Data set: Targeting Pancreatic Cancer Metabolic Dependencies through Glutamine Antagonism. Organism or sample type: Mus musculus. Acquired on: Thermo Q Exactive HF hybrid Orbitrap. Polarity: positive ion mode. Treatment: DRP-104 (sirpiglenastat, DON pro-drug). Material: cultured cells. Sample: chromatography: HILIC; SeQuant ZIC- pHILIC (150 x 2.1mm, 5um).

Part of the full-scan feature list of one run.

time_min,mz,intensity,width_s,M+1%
13.79,423.182,5.0e4,41,-
13.79,809.009,4.3e4,10,-
13.79,665.037,3.5e4,18,-
13.79,244.191,3.3e4,9,-
13.81,309.094,1.2e5,129,-
13.81,77.988,6.0e4,18,-
13.81,78.011,5.9e4,18,-
13.81,567.060,4.7e4,17,-
13.81,217.107,3.2e4,64,-
13.83,212.207,4.7e4,31,-
13.83,204.087,4.7e4,35,-
13.85,212.151,1.8e5,27,8
13.85,121.873,7.3e4,13,-
13.85,77.987,5.1e4,9,-
13.85,212.206,4.8e4,18,-
13.87,211.984,5.0e4,21,-
13.89,215.094,1.5e5,79,10
13.89,228.196,7.6e4,81,-
13.89,611.024,6.1e4,19,-
13.89,138.055,3.8e4,62,-
13.91,121.851,5.5e4,10,-
13.91,121.896,5.1e4,19,-
13.95,239.139,7.1e4,160,-
13.95,348.069,3.6e4,25,-
13.95,487.493,3.2e4,13,-
13.97,212.040,1.5e5,14,8
13.99,191.066,1.1e5,14,-
13.99,377.014,3.8e4,19,-
14.02,364.064,2.1e5,15,9
14.02,152.057,1.0e5,19,-
14.02,121.896,5.4e4,18,-
14.02,77.988,4.7e4,6,-
14.04,438.988,7.2e4,20,-
14.04,121.853,5.1e4,15,-
14.04,77.999,3.8e4,18,-
14.04,127.050,3.3e4,109,-
14.06,184.029,3.7e4,20,-
14.06,262.906,3.7e4,38,-
14.06,184.120,3.6e4,18,-
14.06,171.138,3.4e4,19,-
14.06,454.990,3.3e4,14,-
14.08,412.051,1.5e5,18,-
14.08,121.874,6.2e4,11,-
14.08,180.045,5.1e4,14,-
14.08,77.988,4.4e4,13,-
14.10,103.956,1.3e5,28,-
14.10,78.011,4.9e4,11,-
14.10,176.037,4.2e4,17,-
14.14,193.134,4.4e4,38,-
14.17,207.005,1.1e5,13,-
14.17,261.037,9.3e4,18,-
14.19,225.016,1.6e5,14,-
14.19,78.011,4.3e4,9,-
14.21,77.989,4.4e4,17,-
14.21,211.984,4.0e4,10,-
14.23,243.026,1.1e5,14,-
14.23,121.875,6.1e4,13,-
14.23,121.898,4.9e4,8,-
14.25,212.039,1.5e5,9,-
14.25,212.149,1.1e5,18,-
14.25,121.853,4.7e4,14,-
14.25,78.012,4.0e4,13,-
14.29,243.143,1.0e5,18,-
14.29,453.083,7.0e4,16,-
14.29,121.875,6.1e4,13,-
14.29,212.207,3.5e4,19,-
14.29,236.073,3.1e4,6,-
14.32,449.076,8.8e4,14,-
14.32,121.966,7.1e4,107,-
14.32,142.086,4.0e4,125,-
14.34,374.080,5.2e4,15,-
14.36,198.943,7.9e4,33,-
14.36,370.073,6.9e4,13,-
14.38,77.989,3.6e4,12,-
14.45,77.989,4.8e4,15,-
14.45,121.854,3.6e4,5,-
14.45,78.001,3.5e4,8,-
14.45,354.035,3.3e4,38,-
14.47,354.036,3.2e4,10,-
14.49,104.126,4.2e4,5,-
14.51,104.088,7.7e4,5,-
14.51,262.906,7.4e4,32,-
14.53,104.126,9.7e4,5,-
14.53,78.011,4.3e4,12,-
14.58,104.089,1.5e5,6,-
14.58,78.000,4.0e4,12,-
14.60,104.126,1.9e5,8,-
14.60,78.011,5.2e4,12,-
14.62,300.891,7.3e4,33,-
14.65,121.876,7.8e4,7,-
14.65,121.898,7.1e4,8,-
14.65,340.080,4.3e4,11,-
14.65,212.207,4.0e4,22,-
14.67,104.146,1.1e5,11,-
14.67,104.096,5.8e4,19,-
14.67,78.000,5.7e4,7,-
14.69,104.069,1.0e5,7,-
14.69,78.002,4.9e4,7,-
14.71,88.076,1.4e5,72,-
14.71,77.989,7.8e4,16,-
